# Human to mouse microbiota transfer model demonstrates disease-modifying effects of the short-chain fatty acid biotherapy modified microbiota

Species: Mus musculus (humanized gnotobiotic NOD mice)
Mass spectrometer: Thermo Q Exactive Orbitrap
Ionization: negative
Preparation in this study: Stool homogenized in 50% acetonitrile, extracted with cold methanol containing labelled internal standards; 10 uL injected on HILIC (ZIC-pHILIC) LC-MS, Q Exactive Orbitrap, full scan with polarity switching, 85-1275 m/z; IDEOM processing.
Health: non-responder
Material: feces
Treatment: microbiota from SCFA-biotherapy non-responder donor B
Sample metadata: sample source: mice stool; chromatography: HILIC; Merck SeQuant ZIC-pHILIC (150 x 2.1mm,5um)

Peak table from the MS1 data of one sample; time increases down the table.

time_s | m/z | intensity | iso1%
690 | 432.150 | 7.4e5 | -
690 | 187.025 | 5.4e5 | -
690 | 184.073 | 5.3e5 | -
690 | 114.020 | 3.7e5 | -
690 | 368.120 | 3.6e5 | -
691 | 341.147 | 1.5e6 | 17
691 | 389.173 | 1.4e6 | -
691 | 172.062 | 1.0e6 | -
691 | 313.104 | 1.0e6 | -
691 | 236.023 | 4.0e5 | -
691 | 275.125 | 3.7e5 | -
692 | 232.083 | 1.4e6 | -
692 | 275.089 | 4.2e5 | -
692 | 169.018 | 3.8e5 | -
693 | 514.325 | 9.5e5 | 34
693 | 267.050 | 9.3e5 | -
693 | 303.120 | 7.7e5 | -
693 | 124.991 | 5.3e5 | -
693 | 203.013 | 5.2e5 | -
693 | 155.046 | 3.8e5 | -
693 | 239.067 | 3.3e5 | -
694 | 170.046 | 3.4e5 | -
695 | 228.099 | 1.2e6 | -
695 | 432.116 | 3.3e5 | -
696 | 175.061 | 2.0e6 | -
696 | 171.041 | 1.8e6 | -
696 | 199.025 | 6.8e5 | -
696 | 223.028 | 4.2e5 | -
696 | 437.193 | 3.2e5 | -
697 | 197.046 | 8.9e5 | -
697 | 225.064 | 8.8e5 | -
697 | 206.074 | 4.6e5 | -
697 | 268.094 | 3.7e5 | -
698 | 216.114 | 2.2e6 | -
698 | 215.093 | 9.2e5 | -
698 | 121.029 | 8.9e5 | -
698 | 129.019 | 6.8e5 | -
698 | 378.140 | 3.8e5 | -
698 | 343.163 | 1.6e6 | -
698 | 185.057 | 1.2e6 | -
698 | 204.087 | 1.2e6 | -
698 | 414.139 | 7.2e5 | 29
698 | 283.079 | 6.4e5 | -
698 | 138.056 | 5.9e5 | -
698 | 348.129 | 3.6e5 | -
699 | 259.130 | 2.8e6 | 12
699 | 147.030 | 9.3e5 | -
699 | 187.109 | 6.0e5 | -
699 | 308.135 | 4.1e5 | -
699 | 222.070 | 3.2e5 | -
699 | 456.172 | 3.2e5 | -
700 | 175.025 | 9.0e5 | -
700 | 321.062 | 6.8e5 | -
700 | 288.071 | 5.7e5 | -
700 | 167.035 | 4.8e5 | -
701 | 160.098 | 6.3e5 | -
701 | 411.134 | 4.1e5 | -
701 | 223.061 | 4.0e5 | -
702 | 455.167 | 6.7e5 | -
702 | 347.146 | 5.7e5 | -
702 | 328.102 | 4.2e5 | -
702 | 223.072 | 3.7e5 | -
703 | 369.166 | 3.8e5 | -
704 | 263.023 | 5.0e5 | -
705 | 307.086 | 3.0e6 | -
705 | 133.051 | 7.6e5 | -
705 | 172.991 | 5.5e5 | -
705 | 269.078 | 4.0e5 | -
705 | 164.035 | 3.5e5 | -
706 | 153.039 | 2.4e6 | -
706 | 313.056 | 1.5e6 | -
706 | 298.091 | 4.1e5 | -
707 | 318.083 | 2.7e6 | -
707 | 217.036 | 8.4e5 | -
707 | 306.065 | 3.2e5 | -
708 | 274.141 | 2.9e6 | 12
708 | 322.115 | 1.3e6 | -
708 | 373.173 | 7.8e5 | -
708 | 173.008 | 4.0e5 | -
708 | 175.072 | 9.0e5 | -
708 | 329.147 | 6.3e5 | -
708 | 349.162 | 5.5e5 | -
708 | 334.114 | 4.6e5 | -
708 | 153.541 | 3.4e5 | -
709 | 258.110 | 7.2e5 | -
709 | 416.214 | 5.0e5 | -
709 | 174.041 | 3.9e5 | -
709 | 289.056 | 3.3e5 | -
709 | 339.192 | 3.2e5 | -
710 | 225.099 | 1.3e6 | -
710 | 138.068 | 4.2e5 | -
710 | 350.109 | 4.0e5 | -
710 | 332.147 | 3.6e5 | -
710 | 344.080 | 3.5e5 | -
711 | 256.094 | 9.5e5 | -
711 | 535.109 | 4.6e5 | -
712 | 220.040 | 1.8e6 | -
712 | 431.082 | 9.1e5 | 22
712 | 152.996 | 4.4e5 | -
712 | 323.121 | 3.5e5 | -
712 | 375.140 | 3.2e5 | -
713 | 182.057 | 1.4e6 | -
713 | 259.082 | 1.4e6 | -
713 | 346.162 | 6.0e5 | -
713 | 445.147 | 3.4e5 | -
714 | 251.077 | 3.2e6 | -
714 | 317.082 | 1.5e6 | -
714 | 354.104 | 6.1e5 | -
714 | 237.041 | 3.6e5 | -
715 | 342.117 | 1.5e6 | -
715 | 293.088 | 1.1e6 | -
715 | 159.030 | 4.9e5 | -
715 | 290.054 | 4.0e5 | -
715 | 216.051 | 3.3e5 | -
715 | 403.555 | 3.2e5 | -
715 | 277.039 | 3.2e5 | -
716 | 252.049 | 3.2e5 | -
716 | 251.056 | 3.2e5 | -
717 | 581.183 | 4.4e5 | -
717 | 290.062 | 3.2e5 | -
718 | 187.061 | 8.9e5 | -
718 | 260.040 | 5.4e5 | -
718 | 374.070 | 4.6e5 | -
718 | 345.109 | 3.9e5 | -
719 | 250.039 | 8.7e5 | -
719 | 425.168 | 8.3e5 | 30
719 | 203.033 | 5.1e5 | -
719 | 311.137 | 4.9e5 | -
719 | 113.036 | 4.6e5 | -
719 | 515.198 | 3.6e5 | -
719 | 135.045 | 3.5e5 | -
719 | 312.070 | 1.1e6 | 22
719 | 234.038 | 7.6e5 | -
719 | 178.051 | 5.4e5 | -
720 | 187.036 | 3.1e6 | -
720 | 232.029 | 5.9e5 | -
720 | 146.082 | 4.3e5 | -
720 | 614.194 | 4.2e5 | -
720 | 317.099 | 3.5e5 | -
721 | 205.035 | 8.6e5 | -
721 | 176.035 | 6.0e5 | -
721 | 323.045 | 3.6e5 | -
721 | 150.056 | 3.5e5 | -
721 | 513.193 | 3.4e5 | -
722 | 271.094 | 7.2e5 | -
722 | 377.118 | 3.6e5 | -
722 | 206.067 | 3.4e5 | -
723 | 222.098 | 2.6e6 | -
723 | 274.055 | 7.8e5 | -
723 | 213.077 | 5.3e5 | -
723 | 142.062 | 3.2e5 | -
724 | 108.045 | 3.4e5 | -
725 | 283.039 | 3.1e6 | 19
725 | 204.030 | 8.4e5 | -
725 | 147.066 | 8.4e5 | -
725 | 327.156 | 3.8e5 | -
725 | 258.074 | 3.4e5 | -
725 | 237.088 | 3.3e5 | -
726 | 162.031 | 9.4e5 | -
726 | 225.049 | 5.2e5 | -
727 | 243.124 | 1.1e6 | -
727 | 198.077 | 4.0e5 | -
727 | 140.035 | 3.9e5 | -
727 | 209.058 | 3.4e5 | -
728 | 244.046 | 2.5e6 | 12
728 | 421.135 | 1.0e6 | -
728 | 186.077 | 7.7e5 | -
728 | 308.100 | 5.3e5 | -
728 | 162.077 | 3.8e5 | -
728 | 258.182 | 3.2e5 | -
729 | 119.035 | 2.1e6 | -
729 | 372.026 | 1.4e6 | 19
729 | 151.050 | 7.1e5 | -
729 | 202.083 | 3.8e5 | -
730 | 231.087 | 1.8e6 | -
730 | 316.116 | 1.4e6 | 12
730 | 277.117 | 9.9e5 | -
730 | 328.116 | 5.4e5 | -
730 | 361.127 | 4.3e5 | -
730 | 372.150 | 3.2e5 | -
730 | 179.035 | 2.3e6 | -
730 | 347.097 | 9.6e5 | -
730 | 299.100 | 6.1e5 | -
731 | 190.054 | 6.3e5 | -
731 | 240.088 | 6.1e5 | -
731 | 473.150 | 4.4e5 | -
731 | 395.119 | 4.0e5 | -
731 | 180.052 | 3.5e5 | -
731 | 326.088 | 3.4e5 | -
731 | 338.048 | 3.3e5 | -
732 | 101.024 | 2.2e6 | -
732 | 128.072 | 1.7e6 | -
732 | 203.092 | 1.6e6 | -
732 | 276.109 | 1.5e6 | -
732 | 337.094 | 1.2e6 | -
732 | 329.110 | 8.2e5 | -
732 | 353.147 | 3.6e5 | -
732 | 301.057 | 3.5e5 | -
732 | 284.125 | 3.2e5 | -
733 | 244.094 | 6.9e5 | -
733 | 149.036 | 6.4e5 | -
733 | 218.994 | 4.2e5 | -
733 | 385.023 | 3.9e5 | -
733 | 302.124 | 3.6e5 | -
734 | 215.033 | 8.5e5 | -
734 | 367.104 | 7.4e5 | -
734 | 171.028 | 7.3e5 | -
734 | 268.013 | 6.9e5 | -
734 | 389.168 | 6.3e5 | -
734 | 370.081 | 5.7e5 | -
734 | 284.055 | 5.4e5 | -
734 | 259.094 | 3.8e5 | -
735 | 316.066 | 2.0e6 | 16
735 | 210.069 | 1.7e6 | -
735 | 302.046 | 4.4e5 | -
736 | 388.063 | 2.2e6 | -
736 | 153.039 | 1.2e6 | -
736 | 409.042 | 1.2e6 | -
736 | 569.114 | 1.1e6 | 27
736 | 204.052 | 9.3e5 | -
736 | 315.084 | 7.4e5 | 27
736 | 383.025 | 6.6e5 | 33
736 | 170.997 | 6.4e5 | -
736 | 234.062 | 4.2e5 | -
736 | 226.035 | 3.6e5 | -
736 | 364.124 | 3.5e5 | -
736 | 192.042 | 3.3e5 | -
737 | 219.051 | 6.8e5 | -
737 | 171.041 | 5.7e5 | -
737 | 211.071 | 4.4e5 | -
737 | 385.092 | 4.0e5 | -
737 | 195.030 | 3.9e5 | -
738 | 333.146 | 8.2e5 | -
738 | 87.009 | 4.1e5 | -
738 | 412.147 | 3.7e5 | -
738 | 372.224 | 3.5e5 | -
738 | 233.078 | 3.2e5 | -
739 | 160.061 | 2.0e6 | -
739 | 239.115 | 1.1e6 | -
739 | 389.056 | 8.6e5 | -
739 | 259.071 | 4.2e5 | -
739 | 408.150 | 4.0e5 | -
739 | 321.102 | 3.6e5 | -
740 | 381.028 | 9.5e5 | -
740 | 387.139 | 7.5e5 | -
740 | 293.069 | 6.2e5 | -
740 | 512.088 | 5.4e5 | -
740 | 181.018 | 5.2e5 | -
740 | 255.039 | 7.1e5 | -
740 | 289.105 | 6.1e5 | -
740 | 396.128 | 5.2e5 | -
740 | 355.162 | 3.6e5 | -
740 | 272.125 | 3.6e5 | -
741 | 309.061 | 3.4e5 | -
742 | 173.082 | 1.3e6 | -
742 | 533.067 | 3.3e5 | -
743 | 511.085 | 2.2e6 | -
744 | 263.056 | 2.7e6 | 18
744 | 218.067 | 1.1e6 | -
744 | 315.120 | 5.4e5 | -
744 | 268.045 | 3.4e5 | -
745 | 320.099 | 2.3e6 | -
745 | 216.099 | 1.8e6 | -
745 | 254.078 | 1.4e6 | -
745 | 205.083 | 8.0e5 | -
745 | 418.146 | 5.5e5 | -
745 | 210.077 | 4.2e5 | -
745 | 282.060 | 3.3e5 | -
746 | 122.085 | 1.5e6 | -
746 | 209.012 | 6.2e5 | -
746 | 239.056 | 3.6e5 | -
746 | 414.139 | 3.5e5 | -
746 | 283.068 | 3.3e5 | -
747 | 278.088 | 1.3e6 | -
747 | 377.109 | 3.8e5 | -
748 | 202.072 | 2.8e6 | 8
748 | 245.067 | 2.0e6 | -
748 | 321.082 | 1.5e6 | -
748 | 150.042 | 1.3e6 | -
748 | 233.103 | 1.2e6 | -
748 | 401.168 | 1.2e6 | -
748 | 458.153 | 4.3e5 | -
748 | 172.024 | 3.8e5 | -
749 | 180.078 | 2.3e6 | -
749 | 187.109 | 2.2e6 | 11
749 | 449.129 | 6.9e5 | -
749 | 345.141 | 4.9e5 | -
750 | 242.114 | 7.4e5 | -
750 | 258.061 | 6.8e5 | -
750 | 152.986 | 3.2e5 | -
750 | 185.012 | 1.3e6 | -
750 | 185.093 | 4.5e5 | -
750 | 87.009 | 4.4e5 | -
750 | 174.041 | 3.5e5 | -
751 | 136.088 | 1.1e6 | -
751 | 227.067 | 5.9e5 | -
751 | 338.110 | 4.8e5 | -
751 | 209.091 | 3.3e5 | -
752 | 213.088 | 5.8e5 | -
752 | 217.035 | 4.1e5 | -
752 | 341.147 | 3.5e5 | -
753 | 200.068 | 2.6e6 | -
753 | 191.020 | 1.7e6 | -
753 | 249.005 | 1.2e6 | -
753 | 228.099 | 1.2e6 | -
753 | 261.087 | 9.0e5 | -
753 | 144.958 | 3.7e5 | -
753 | 217.119 | 3.5e5 | -
753 | 230.022 | 3.2e5 | -
754 | 202.060 | 6.0e5 | -
754 | 206.997 | 3.5e5 | -
754 | 364.117 | 3.4e5 | -
754 | 173.045 | 3.2e5 | -
755 | 268.083 | 1.2e6 | -
755 | 304.049 | 4.6e5 | -
755 | 155.035 | 4.2e5 | -
755 | 281.126 | 3.8e5 | -
755 | 132.535 | 3.3e5 | -
755 | 174.968 | 3.3e5 | -
756 | 300.120 | 1.9e6 | -
756 | 158.082 | 1.6e6 | -
756 | 258.098 | 1.0e6 | -
756 | 220.083 | 9.9e5 | -
756 | 137.036 | 8.9e5 | -
756 | 325.100 | 6.2e5 | -
756 | 159.041 | 5.2e5 | -
756 | 239.103 | 4.3e5 | -
756 | 531.150 | 3.5e5 | -
756 | 197.056 | 3.4e5 | -
756 | 244.021 | 3.1e5 | -
757 | 292.105 | 2.0e6 | -
757 | 243.049 | 1.0e6 | -
757 | 215.067 | 8.7e5 | -
757 | 184.061 | 8.0e5 | -
757 | 227.005 | 7.3e5 | -
757 | 346.113 | 5.7e5 | -
757 | 132.030 | 4.8e5 | -
757 | 359.193 | 4.6e5 | -
757 | 511.251 | 4.2e5 | -
757 | 182.013 | 3.7e5 | -
757 | 200.984 | 3.3e5 | -
758 | 188.939 | 3.2e6 | -
758 | 120.070 | 7.0e5 | -
758 | 314.071 | 4.2e5 | -
758 | 320.173 | 3.6e5 | -
758 | 304.123 | 3.4e5 | -
759 | 155.002 | 2.8e6 | -
759 | 175.061 | 1.9e6 | -
759 | 381.139 | 1.1e6 | -
759 | 365.135 | 9.3e5 | -
759 | 379.150 | 4.4e5 | -
759 | 301.126 | 3.3e5 | -
760 | 163.061 | 3.0e6 | 8
760 | 175.072 | 1.4e6 | -
760 | 257.078 | 8.1e5 | -
760 | 223.044 | 6.1e5 | -
760 | 288.072 | 5.5e5 | -
760 | 333.028 | 4.9e5 | -
760 | 416.178 | 4.0e5 | -
760 | 255.099 | 3.6e5 | -
760 | 304.066 | 3.5e5 | -
760 | 308.078 | 3.4e5 | -
760 | 243.099 | 3.2e5 | -
760 | 282.084 | 2.9e6 | -
760 | 162.960 | 2.1e6 | -
760 | 140.978 | 1.2e6 | -
760 | 276.073 | 7.7e5 | -
760 | 252.088 | 7.4e5 | -
760 | 234.098 | 6.4e5 | -
760 | 373.125 | 5.8e5 | -
760 | 158.046 | 5.7e5 | -
760 | 144.067 | 3.4e5 | -
761 | 228.932 | 1.5e6 | -
761 | 206.950 | 1.1e6 | -
761 | 266.078 | 1.0e6 | -
761 | 352.043 | 9.1e5 | -
761 | 297.120 | 8.7e5 | -
761 | 283.093 | 6.1e5 | -
761 | 160.098 | 5.6e5 | -
762 | 168.078 | 1.5e6 | -
762 | 286.188 | 1.3e6 | -
762 | 281.088 | 1.3e6 | -
762 | 293.111 | 7.1e5 | -
762 | 287.125 | 7.1e5 | -
762 | 188.093 | 4.0e5 | -
762 | 294.904 | 3.5e5 | -
762 | 464.188 | 3.3e5 | -
763 | 184.968 | 2.7e6 | -
763 | 225.049 | 6.8e5 | -
763 | 218.103 | 5.2e5 | -
763 | 403.121 | 4.0e5 | -
763 | 287.051 | 3.7e5 | -
764 | 196.073 | 1.2e6 | -
764 | 201.077 | 6.7e5 | -
764 | 351.039 | 3.2e5 | -
765 | 273.109 | 1.5e6 | -
765 | 245.043 | 1.4e6 | -
765 | 173.065 | 7.7e5 | -
765 | 371.098 | 7.5e5 | 21
765 | 299.087 | 5.8e5 | -
